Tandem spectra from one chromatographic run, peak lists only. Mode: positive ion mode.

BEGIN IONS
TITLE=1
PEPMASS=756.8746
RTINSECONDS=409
754.622 75
754.549 49
753.602 100
525.883 50
525.349 61
467.795 53
467.311 46
447.299 44
438.294 43
337.109 51
325.216 70
286.862 82
273.184 47
267.172 81
186.125 83
166.124 50
117.089 85
99.077 53
END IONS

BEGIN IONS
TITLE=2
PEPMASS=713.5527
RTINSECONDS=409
713.554 100
711.575 5
711.457 4
711.147 5
710.797 5
710.471 3
710.130 4
679.471 4
621.429 3
342.911 3
253.191 3
233.178 5
227.200 4
215.152 4
195.148 3
175.128 4
117.089 4
115.072 3
END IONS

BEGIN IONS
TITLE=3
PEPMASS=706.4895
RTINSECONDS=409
706.484 100
704.500 6
703.535 6
467.308 5
447.294 10
366.142 17
365.136 71
351.239 5
283.275 5
249.062 6
247.823 6
233.175 11
227.202 17
175.127 10
157.116 8
117.085 11
108.082 9
81.063 5
END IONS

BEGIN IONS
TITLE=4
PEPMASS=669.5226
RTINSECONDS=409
669.528 100
667.561 5
667.500 10
666.549 5
408.304 5
383.311 5
365.133 6
358.979 5
353.121 4
311.284 8
233.121 4
229.107 5
224.128 4
203.151 5
175.072 5
159.121 4
96.087 5
87.039 5
END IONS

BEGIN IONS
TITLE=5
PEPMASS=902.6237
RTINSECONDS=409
902.621 100
900.628 20
900.151 5
899.709 6
899.655 9
899.176 8
892.641 5
795.566 6
751.725 5
621.436 5
619.371 5
431.280 5
389.261 5
369.256 5
302.203 7
297.097 5
186.122 5
125.088 5
END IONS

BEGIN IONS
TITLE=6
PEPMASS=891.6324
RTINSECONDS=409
888.599 21
888.107 44
887.602 34
680.460 19
621.427 26
445.269 20
445.123 29
429.089 26
389.252 23
371.098 46
357.068 23
356.068 21
355.069 100
302.702 26
186.125 28
185.114 38
175.129 32
117.088 27
END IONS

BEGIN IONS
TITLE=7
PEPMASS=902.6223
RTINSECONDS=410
902.624 100
900.647 16
900.141 12
899.674 6
899.145 5
830.958 3
680.465 5
679.487 7
601.434 4
563.379 4
561.345 3
505.330 4
389.268 6
308.998 3
273.187 4
244.170 3
233.172 5
157.121 4
END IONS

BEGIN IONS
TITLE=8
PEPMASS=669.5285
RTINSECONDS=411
669.529 100
667.522 2
667.408 2
667.376 2
667.345 1
666.597 1
666.538 2
666.438 3
663.845 1
636.550 1
494.981 2
450.006 1
365.144 4
254.038 1
233.153 2
227.199 2
133.090 1
119.077 1
END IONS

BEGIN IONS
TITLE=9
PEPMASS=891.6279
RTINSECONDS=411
888.606 66
888.100 100
887.598 92
737.505 22
679.468 37
621.421 36
505.331 24
447.298 33
331.234 27
302.211 27
299.063 22
273.188 41
244.164 21
233.173 25
215.144 37
175.133 39
157.120 26
117.088 24
END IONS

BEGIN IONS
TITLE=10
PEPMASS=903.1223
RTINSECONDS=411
903.123 100
901.615 39
901.133 6
900.647 10
900.550 3
900.137 13
900.014 3
899.665 3
899.605 4
795.540 4
737.500 6
621.412 4
387.234 3
376.262 3
313.753 3
175.132 3
157.100 7
117.091 3
END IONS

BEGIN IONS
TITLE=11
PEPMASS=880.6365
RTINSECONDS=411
853.596 25
735.477 12
541.390 13
407.301 21
349.261 23
320.738 21
291.213 30
233.173 84
217.103 28
200.117 17
175.130 100
157.120 33
137.104 24
117.087 53
115.074 25
108.081 14
101.093 13
99.078 16
END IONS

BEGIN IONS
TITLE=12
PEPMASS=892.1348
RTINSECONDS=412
889.108 39
888.599 60
888.099 100
887.605 39
737.503 61
679.458 50
447.291 32
389.253 37
331.732 41
331.229 42
302.204 84
273.189 68
244.165 89
233.170 64
215.145 61
186.121 54
117.086 98
101.090 45
END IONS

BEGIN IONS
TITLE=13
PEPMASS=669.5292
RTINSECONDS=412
669.527 100
667.512 2
667.385 2
636.315 2
633.727 2
407.374 2
401.183 2
387.253 2
353.117 2
337.101 2
323.246 2
270.984 2
243.093 2
238.139 2
233.153 3
228.202 2
118.088 2
108.080 3
END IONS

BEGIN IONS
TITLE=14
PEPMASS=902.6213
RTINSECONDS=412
902.623 100
901.052 2
900.640 14
900.136 6
899.686 5
899.616 2
899.131 2
853.590 2
737.504 2
679.470 3
622.439 2
621.432 3
447.284 2
389.248 4
215.145 2
193.096 2
186.118 2
117.085 2
END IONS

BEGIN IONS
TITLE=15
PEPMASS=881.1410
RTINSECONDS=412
541.388 26
300.224 25
291.717 27
291.220 30
262.197 38
233.176 82
217.100 28
215.170 24
204.152 26
195.147 30
175.130 84
157.119 45
137.105 37
117.086 100
115.070 81
101.089 21
99.074 20
87.036 30
END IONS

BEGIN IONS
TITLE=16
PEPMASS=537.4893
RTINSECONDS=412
537.492 100
535.466 10
518.482 12
489.806 65
453.775 13
426.799 23
408.788 13
381.797 43
380.262 12
363.777 11
336.804 12
282.285 16
264.276 14
262.249 11
245.231 10
150.067 11
137.125 11
97.096 12
END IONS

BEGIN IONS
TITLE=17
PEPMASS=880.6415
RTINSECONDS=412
657.480 18
465.335 23
320.235 44
291.219 63
262.192 68
233.175 95
204.153 53
195.148 19
176.134 23
175.130 100
166.125 36
157.121 48
137.103 34
117.086 42
115.073 26
108.080 27
101.090 30
99.077 36
END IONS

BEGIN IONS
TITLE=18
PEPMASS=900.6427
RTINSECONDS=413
900.653 100
899.141 37
898.674 39
897.669 31
737.494 38
680.460 34
679.462 62
622.429 39
621.410 44
563.373 72
447.298 63
389.250 33
309.200 29
291.209 31
244.163 31
233.178 38
186.123 51
117.088 29
END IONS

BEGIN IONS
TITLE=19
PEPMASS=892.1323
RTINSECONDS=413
888.103 41
795.541 44
679.465 76
621.422 51
563.378 48
505.338 69
447.293 65
331.230 52
302.207 71
273.189 53
244.166 100
233.172 57
215.145 85
186.121 94
175.132 71
157.120 43
117.087 82
101.091 56
END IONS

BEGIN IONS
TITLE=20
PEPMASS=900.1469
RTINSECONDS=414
900.145 100
898.183 21
737.505 14
679.463 25
621.409 16
563.376 13
505.347 17
447.290 20
389.250 18
302.210 23
291.216 20
273.186 24
244.167 12
235.166 16
215.145 20
186.121 18
157.118 13
101.092 19
END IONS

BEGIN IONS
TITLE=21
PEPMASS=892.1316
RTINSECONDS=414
853.586 38
737.499 45
679.460 47
621.417 42
563.375 50
447.295 45
389.251 53
331.226 48
302.212 77
273.189 83
244.164 94
233.176 55
215.144 88
186.120 89
175.131 72
157.117 41
117.087 100
115.072 40
END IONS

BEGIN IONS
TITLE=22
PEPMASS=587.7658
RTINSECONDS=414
586.080 18
586.054 17
531.341 18
349.263 20
337.111 15
291.216 16
233.176 32
195.146 24
176.124 12
175.133 100
166.124 30
157.123 15
137.105 42
117.088 81
115.068 12
108.084 18
99.075 27
79.056 20
END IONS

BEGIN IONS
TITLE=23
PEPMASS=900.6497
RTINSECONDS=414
900.650 100
898.323 15
898.165 15
897.374 15
853.563 27
796.554 27
738.497 16
737.505 24
679.458 33
622.422 24
564.378 15
563.377 32
505.326 18
447.290 21
389.249 17
186.123 25
175.130 22
99.076 25
END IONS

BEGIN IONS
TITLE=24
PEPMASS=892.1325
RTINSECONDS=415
888.600 40
795.547 47
737.499 57
679.460 44
563.382 59
447.295 56
389.266 49
331.228 57
302.208 73
273.187 95
244.165 87
233.173 61
215.144 83
186.122 64
175.130 80
117.087 100
101.091 51
99.075 42
END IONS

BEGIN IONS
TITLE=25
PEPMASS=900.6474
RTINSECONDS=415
900.649 100
898.164 17
891.633 13
795.548 11
737.505 13
679.456 14
621.416 19
505.339 19
447.296 35
389.250 15
302.209 12
233.174 19
215.146 12
186.124 30
175.132 14
157.121 18
117.087 12
115.071 12
END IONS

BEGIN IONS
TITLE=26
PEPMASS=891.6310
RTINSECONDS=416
795.543 41
737.501 33
679.461 43
621.418 49
563.374 34
505.328 43
389.258 35
331.225 53
302.707 37
302.206 50
273.187 100
244.165 74
233.175 39
215.143 64
186.122 44
175.132 65
117.088 57
99.076 35
END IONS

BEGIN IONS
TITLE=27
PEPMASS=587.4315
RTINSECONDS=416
584.475 17
483.350 22
425.308 24
368.279 18
291.209 29
233.173 90
204.153 26
175.130 92
173.112 16
166.126 76
157.120 47
137.102 87
117.088 100
115.070 26
108.081 78
101.089 22
99.078 34
87.040 35
END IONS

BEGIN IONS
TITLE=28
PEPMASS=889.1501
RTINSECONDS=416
795.541 49
737.509 56
679.463 58
621.416 59
563.380 62
505.334 64
447.295 76
331.223 53
302.206 100
273.187 80
244.164 43
233.174 50
215.144 62
186.121 42
175.129 67
157.121 50
117.087 59
101.092 51
END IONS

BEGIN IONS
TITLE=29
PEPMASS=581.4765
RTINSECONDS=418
581.475 100
579.491 6
578.660 4
563.510 6
411.385 4
343.111 3
301.148 3
300.266 4
297.240 8
281.246 12
263.241 4
263.218 4
262.023 3
245.227 4
210.074 3
155.135 3
141.080 3
133.094 7
END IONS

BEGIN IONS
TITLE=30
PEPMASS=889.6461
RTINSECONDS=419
795.544 55
737.501 67
679.457 66
621.420 68
563.375 59
505.342 49
447.291 71
389.254 95
331.219 57
302.205 50
273.186 100
244.164 85
215.135 58
186.121 76
175.129 59
157.100 51
117.087 57
99.075 58
END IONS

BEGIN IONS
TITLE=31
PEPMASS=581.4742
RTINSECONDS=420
581.474 100
579.659 4
579.547 2
579.404 3
578.652 3
440.372 2
411.361 7
395.369 3
393.977 3
380.729 2
337.111 4
279.224 3
227.203 3
209.076 2
191.108 2
175.132 2
161.100 3
108.064 2
END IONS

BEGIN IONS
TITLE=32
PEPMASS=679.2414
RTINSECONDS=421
677.515 3
677.447 2
676.564 2
367.140 3
366.141 32
365.136 100
339.125 2
338.111 16
337.103 54
283.264 5
159.135 3
117.088 4
END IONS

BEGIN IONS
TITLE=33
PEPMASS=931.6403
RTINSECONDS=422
931.634 100
930.127 10
929.698 16
929.652 14
929.189 11
928.642 9
928.149 10
843.666 9
738.495 8
526.352 8
373.134 9
337.118 11
326.099 8
302.707 10
293.207 8
287.208 8
177.117 8
157.104 9
END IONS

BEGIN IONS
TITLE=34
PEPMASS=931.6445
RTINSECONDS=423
931.646 100
929.663 12
929.165 11
928.660 7
928.157 4
905.867 2
795.563 3
738.504 3
737.503 2
729.452 3
559.039 3
447.294 4
272.177 4
264.182 3
186.125 4
166.129 3
157.117 2
115.068 3
END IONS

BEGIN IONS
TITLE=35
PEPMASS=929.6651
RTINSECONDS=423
929.667 100
927.203 43
911.680 33
731.491 32
621.417 96
562.448 35
524.425 34
505.342 47
503.310 35
447.325 32
409.769 35
389.254 47
229.109 38
206.152 37
196.145 43
175.137 33
159.139 45
157.117 38
END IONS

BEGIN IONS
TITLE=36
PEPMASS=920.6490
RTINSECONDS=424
918.122 36
917.633 77
917.117 100
916.621 90
737.494 39
563.373 39
447.294 50
389.259 43
273.185 59
244.163 63
233.175 36
215.142 63
186.121 58
175.131 64
117.088 46
115.072 37
101.091 90
99.078 36
END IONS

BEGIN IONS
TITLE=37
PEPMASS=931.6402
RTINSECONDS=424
931.642 100
929.669 18
929.158 13
928.159 3
911.635 3
880.946 3
853.564 4
737.519 4
679.471 4
621.454 3
619.400 3
445.304 3
418.287 2
331.219 2
233.177 3
206.137 4
175.129 7
116.072 3
END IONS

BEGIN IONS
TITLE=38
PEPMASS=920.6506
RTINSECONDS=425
918.126 27
917.688 28
917.617 37
917.122 100
916.624 39
853.584 28
795.549 28
621.414 34
360.246 28
331.226 35
302.205 55
273.187 75
244.165 32
215.144 46
186.123 49
175.130 36
157.119 38
117.088 58
END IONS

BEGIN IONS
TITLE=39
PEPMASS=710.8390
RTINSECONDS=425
708.585 12
708.511 10
707.580 31
707.489 12
447.278 6
416.328 6
366.144 24
365.136 100
331.218 6
292.221 6
244.162 6
233.175 7
215.145 10
175.131 15
166.125 8
117.084 7
115.070 6
99.076 7
END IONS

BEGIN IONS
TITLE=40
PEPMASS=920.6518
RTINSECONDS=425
917.638 65
917.114 78
916.617 92
679.460 61
621.420 76
389.253 45
360.243 60
331.230 45
302.204 62
273.187 100
244.166 63
233.174 85
215.142 59
206.140 43
186.124 71
175.130 83
117.087 100
101.092 58
END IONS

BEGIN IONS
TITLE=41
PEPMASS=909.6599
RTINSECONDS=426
523.402 16
465.330 15
425.307 23
367.267 16
349.257 20
291.219 41
262.196 89
233.174 99
204.153 47
195.147 23
176.134 42
175.131 100
157.121 36
117.087 83
115.073 39
108.082 38
101.091 24
99.075 28
END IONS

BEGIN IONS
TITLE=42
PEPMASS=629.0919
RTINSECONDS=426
629.093 100
627.292 10
625.497 18
620.995 10
337.109 11
317.177 9
291.213 8
269.129 8
261.120 8
243.159 7
232.115 10
207.046 8
186.126 11
175.149 7
175.131 10
175.082 9
137.103 9
99.075 10
END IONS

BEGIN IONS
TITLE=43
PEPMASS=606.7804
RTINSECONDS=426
603.483 10
603.436 13
483.348 15
304.162 9
291.209 19
285.158 11
233.176 31
176.135 13
175.130 63
166.119 17
157.121 22
137.102 36
117.087 100
115.072 26
108.082 67
99.074 11
97.061 12
87.039 11
END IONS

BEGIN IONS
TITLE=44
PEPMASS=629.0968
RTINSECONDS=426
629.091 100
626.503 9
625.508 14
621.406 9
598.835 8
563.380 9
545.362 9
389.244 8
386.743 9
380.266 11
351.736 8
291.164 7
248.825 7
233.146 10
207.005 8
203.091 10
175.089 10
117.087 16
END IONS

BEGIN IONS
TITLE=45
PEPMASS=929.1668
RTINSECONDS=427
929.161 100
926.240 24
923.809 22
853.596 48
795.537 30
737.507 26
679.461 43
621.415 56
563.377 30
534.869 20
505.340 24
473.860 19
447.286 33
429.288 25
244.165 24
206.142 28
186.116 39
157.119 22
END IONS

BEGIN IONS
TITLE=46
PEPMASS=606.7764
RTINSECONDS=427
365.140 10
295.151 8
291.217 7
262.205 7
233.175 29
204.154 7
195.146 13
175.131 64
166.131 21
157.119 11
137.105 37
118.094 9
117.087 100
116.074 6
115.072 31
108.082 44
101.092 12
99.077 12
END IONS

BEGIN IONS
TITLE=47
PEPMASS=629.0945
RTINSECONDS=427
629.095 100
627.286 7
625.498 7
621.420 6
597.308 5
525.340 10
438.284 12
423.195 9
390.257 6
387.699 5
337.103 7
290.155 9
283.261 8
233.177 8
138.059 5
137.102 8
115.073 7
99.076 6
END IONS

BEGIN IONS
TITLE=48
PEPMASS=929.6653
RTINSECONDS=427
929.667 100
853.592 17
795.542 21
737.499 27
679.460 22
622.424 10
621.422 51
563.366 15
505.332 30
487.317 12
447.296 17
389.221 11
302.208 11
233.176 11
215.144 25
186.118 10
157.099 13
99.078 15
END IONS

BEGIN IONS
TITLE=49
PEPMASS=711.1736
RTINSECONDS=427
708.579 16
707.587 17
563.375 18
505.334 11
367.140 10
366.143 66
366.085 11
365.136 100
264.182 10
253.848 15
195.151 11
175.132 14
166.121 11
157.119 11
117.087 47
115.068 10
108.083 20
99.076 14
END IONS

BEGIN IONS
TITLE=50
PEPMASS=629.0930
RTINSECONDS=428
629.096 100
625.519 11
409.269 7
380.245 7
357.202 18
337.105 7
331.205 6
305.867 7
302.220 6
261.137 8
247.831 7
203.093 6
193.769 8
175.129 12
175.083 10
166.121 7
155.076 7
117.086 18
END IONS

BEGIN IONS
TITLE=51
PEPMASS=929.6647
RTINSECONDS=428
929.670 100
853.589 17
796.526 12
795.534 11
793.536 13
737.500 19
679.469 19
621.417 11
563.376 15
389.256 24
273.194 17
244.168 10
235.161 20
233.171 20
215.143 14
186.122 18
117.087 14
115.071 9
END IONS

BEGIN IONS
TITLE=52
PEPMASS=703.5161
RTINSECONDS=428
699.711 8
697.391 8
541.393 14
366.139 24
365.137 100
317.109 8
291.216 14
255.141 9
251.178 14
233.174 40
231.163 9
224.169 11
175.130 32
166.124 13
137.104 15
117.087 62
115.069 31
108.081 17
END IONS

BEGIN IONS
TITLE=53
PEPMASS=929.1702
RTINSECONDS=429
929.164 100
927.187 7
926.705 7
853.596 14
796.540 8
795.537 7
737.502 20
679.458 19
564.394 7
505.326 9
389.249 9
264.184 7
244.162 13
233.170 9
186.120 15
159.135 7
157.104 7
117.087 14
END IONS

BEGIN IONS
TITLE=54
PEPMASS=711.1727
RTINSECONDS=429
707.586 34
505.339 21
447.274 20
389.245 19
367.149 24
366.139 57
365.134 100
291.223 18
273.190 21
215.158 27
195.146 20
176.133 17
166.126 34
157.122 40
157.104 17
117.089 34
108.081 50
99.074 17
END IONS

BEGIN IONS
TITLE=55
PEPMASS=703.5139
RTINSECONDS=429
438.361 7
380.241 7
366.140 12
365.138 100
309.291 9
291.233 8
271.194 9
233.170 24
224.178 7
212.782 8
204.152 9
175.128 35
157.115 11
137.105 18
133.081 13
117.089 41
108.082 17
87.039 17
END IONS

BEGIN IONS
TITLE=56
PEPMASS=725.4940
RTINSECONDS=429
725.490 100
723.843 17
723.578 13
685.435 12
665.459 14
664.467 18
663.461 30
621.425 13
607.393 28
551.336 11
495.272 12
380.251 12
195.140 12
186.120 11
175.129 12
137.111 11
108.083 15
99.072 10
END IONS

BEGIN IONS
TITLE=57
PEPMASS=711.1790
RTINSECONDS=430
707.589 16
563.376 17
505.343 20
389.252 14
366.141 44
365.138 100
244.169 15
233.177 32
224.168 14
215.148 22
195.143 13
175.129 28
166.129 12
137.102 46
117.087 37
115.072 11
108.082 26
99.075 12
END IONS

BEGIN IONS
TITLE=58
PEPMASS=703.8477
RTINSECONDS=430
645.375 8
426.262 8
366.139 28
365.136 100
349.247 9
291.216 7
234.176 11
233.177 21
204.155 10
195.147 7
175.133 37
157.120 12
137.101 7
117.087 32
115.072 13
108.085 22
101.089 7
99.076 21
END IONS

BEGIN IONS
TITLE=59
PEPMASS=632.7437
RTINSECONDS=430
632.738 29
630.097 47
629.758 44
629.430 95
629.292 12
629.093 100
628.757 11
560.996 11
524.430 11
447.287 15
365.149 12
261.136 18
249.059 16
209.056 11
203.098 11
175.130 12
171.137 11
167.034 11
END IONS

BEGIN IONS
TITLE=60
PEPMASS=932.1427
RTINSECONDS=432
932.147 100
930.164 7
929.664 10
929.163 10
853.587 2
737.512 2
735.476 2
679.450 2
621.417 3
563.377 3
506.322 2
505.335 2
389.259 3
302.207 2
215.141 3
186.122 4
175.128 2
157.103 2
END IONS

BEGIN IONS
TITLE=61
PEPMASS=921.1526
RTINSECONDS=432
853.592 46
795.552 52
737.497 60
679.462 44
621.423 71
563.373 48
505.336 53
447.296 44
389.257 46
360.245 42
302.207 60
273.184 100
244.166 76
233.176 42
215.144 70
186.122 75
175.128 72
117.087 94
END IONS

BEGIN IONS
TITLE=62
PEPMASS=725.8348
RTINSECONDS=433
725.830 100
723.837 10
679.467 10
664.454 23
663.455 37
607.390 12
551.326 11
496.267 16
438.283 12
380.243 9
325.222 12
291.220 10
233.175 14
175.128 10
157.120 10
138.043 9
117.088 18
108.081 13
END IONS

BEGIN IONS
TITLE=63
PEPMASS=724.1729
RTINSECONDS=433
664.444 26
663.451 100
609.390 27
607.389 64
552.337 32
551.332 55
525.853 27
495.266 41
467.305 42
439.199 27
386.218 37
363.916 30
319.177 27
290.155 42
255.235 27
244.166 50
179.072 26
117.084 40
END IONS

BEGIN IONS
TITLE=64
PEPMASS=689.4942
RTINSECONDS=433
687.459 8
686.432 6
574.503 6
390.285 7
389.291 9
388.285 100
379.124 6
309.284 5
261.144 5
251.132 6
250.143 82
232.131 31
214.124 9
189.143 4
165.071 5
135.115 6
134.106 5
120.041 9
END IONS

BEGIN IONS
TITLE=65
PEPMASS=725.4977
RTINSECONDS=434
725.490 100
723.855 12
664.457 37
663.462 20
607.396 15
495.268 11
467.813 16
467.307 21
380.251 12
331.210 11
267.176 12
262.204 12
233.126 13
215.145 12
175.132 19
174.074 12
157.121 14
117.084 14
END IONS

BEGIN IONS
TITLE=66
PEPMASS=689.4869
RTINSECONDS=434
687.506 7
687.432 4
686.435 7
685.174 4
425.388 4
414.298 5
389.290 24
388.284 100
388.241 6
365.137 4
276.187 4
251.144 12
250.143 79
233.129 6
232.134 17
204.139 5
175.089 4
97.098 4
END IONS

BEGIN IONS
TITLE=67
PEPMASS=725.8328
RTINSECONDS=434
725.829 100
664.458 9
663.455 16
621.418 7
607.392 6
496.838 6
409.262 6
273.183 8
175.131 13
166.120 6
157.119 8
157.101 5
138.049 8
137.104 9
117.087 12
115.072 6
108.083 8
99.076 9
END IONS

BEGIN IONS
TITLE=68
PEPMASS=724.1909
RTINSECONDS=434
707.054 34
664.461 68
663.450 61
551.325 53
497.342 36
389.255 36
337.109 34
273.185 32
265.182 33
253.152 34
233.170 100
232.109 37
228.814 40
213.117 50
186.118 43
175.135 53
117.090 96
108.080 31
END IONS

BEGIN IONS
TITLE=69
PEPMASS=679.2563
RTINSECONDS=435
677.463 4
367.141 4
366.140 25
365.136 100
338.108 9
337.105 50
END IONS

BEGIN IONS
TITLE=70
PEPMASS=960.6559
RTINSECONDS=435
960.659 100
958.687 11
958.179 14
958.124 6
957.182 8
871.010 6
836.983 6
795.547 8
795.507 7
511.303 6
355.044 8
331.234 7
298.165 7
243.161 6
177.112 8
157.123 11
139.111 7
115.956 6
END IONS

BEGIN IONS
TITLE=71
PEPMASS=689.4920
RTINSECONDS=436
689.483 8
687.459 6
686.444 7
575.757 10
514.333 5
494.744 6
389.290 16
388.325 6
388.284 51
388.242 10
276.166 6
251.148 45
250.142 100
233.146 10
232.133 31
204.144 10
175.129 9
120.038 6
END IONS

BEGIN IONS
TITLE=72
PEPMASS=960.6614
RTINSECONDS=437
960.659 100
959.111 4
958.690 15
958.180 21
957.674 12
957.179 5
957.123 5
806.883 4
796.550 4
621.416 4
592.425 4
579.540 5
541.828 4
452.082 4
360.258 5
203.027 4
175.125 5
101.093 4
END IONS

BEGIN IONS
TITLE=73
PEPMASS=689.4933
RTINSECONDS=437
687.527 8
686.437 17
645.995 9
606.504 6
588.946 6
515.365 6
513.307 8
389.295 22
388.284 61
337.108 7
267.179 12
261.049 8
251.149 11
250.142 100
233.139 22
232.135 32
155.112 6
137.102 6
END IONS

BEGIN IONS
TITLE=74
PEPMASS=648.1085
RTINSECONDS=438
648.105 12
438.293 4
338.108 23
337.105 100
175.132 3
END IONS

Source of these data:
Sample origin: Homo sapiens
Mass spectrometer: maXis
Run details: clinical group: healthy; material: skin
Title: DrugMetabolism
Repository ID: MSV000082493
